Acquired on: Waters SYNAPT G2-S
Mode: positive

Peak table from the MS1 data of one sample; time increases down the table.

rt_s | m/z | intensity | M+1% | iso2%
869 | 90.970 | 5.8e2 | - | -
871 | 338.346 | 3.2e3 | 34 | -
871 | 156.037 | 6.2e2 | - | -
875 | 145.949 | 6.9e2 | - | -
876 | 98.954 | 3.6e4 | - | -
876 | 139.982 | 2.4e4 | - | -
876 | 214.915 | 2.3e4 | - | -
876 | 100.950 | 1.3e4 | - | -
876 | 141.978 | 1.0e4 | - | -
876 | 232.888 | 9.4e3 | - | -
876 | 124.958 | 7.0e3 | - | -
876 | 234.883 | 4.1e3 | - | -
876 | 453.795 | 3.8e3 | - | -
876 | 115.957 | 3.8e3 | - | -
876 | 126.954 | 2.9e3 | - | -
876 | 99.962 | 2.9e3 | - | -
876 | 90.500 | 2.8e3 | - | -
876 | 165.986 | 2.3e3 | - | -
876 | 143.953 | 2.0e3 | - | -
876 | 102.948 | 1.9e3 | - | -
876 | 101.958 | 1.7e3 | - | -
876 | 78.992 | 1.7e3 | - | -
876 | 99.505 | 1.7e3 | - | -
876 | 143.975 | 1.5e3 | - | -
876 | 69.986 | 1.3e3 | - | -
876 | 117.953 | 1.3e3 | - | -
876 | 91.498 | 1.1e3 | - | -
876 | 122.957 | 1.0e3 | - | -
876 | 99.952 | 7.4e2 | - | -
876 | 125.957 | 6.9e2 | - | -
876 | 138.974 | 6.7e2 | - | -
876 | 82.007 | 5.4e2 | - | -
876 | 101.950 | 5.0e2 | - | -
876 | 79.990 | 5.0e2 | - | -
878 | 84.953 | 1.5e4 | - | -
878 | 230.887 | 3.1e3 | - | -
878 | 125.980 | 2.7e3 | - | -
878 | 184.881 | 2.1e3 | - | -
878 | 156.885 | 1.3e3 | - | -
878 | 225.909 | 8.5e2 | - | -
878 | 167.982 | 7.7e2 | - | -
878 | 87.998 | 7.7e2 | - | -
878 | 503.215 | 5.5e2 | - | -
878 | 142.985 | 5.0e2 | - | -
880 | 109.962 | 5.6e2 | - | -
882 | 241.882 | 8.7e2 | - | -
882 | 229.139 | 6.0e2 | - | -
887 | 215.122 | 5.4e2 | - | -
892 | 131.924 | 1.3e3 | - | -
892 | 237.863 | 5.9e2 | - | -
894 | 101.943 | 1.3e3 | - | -
894 | 236.936 | 5.3e2 | - | -
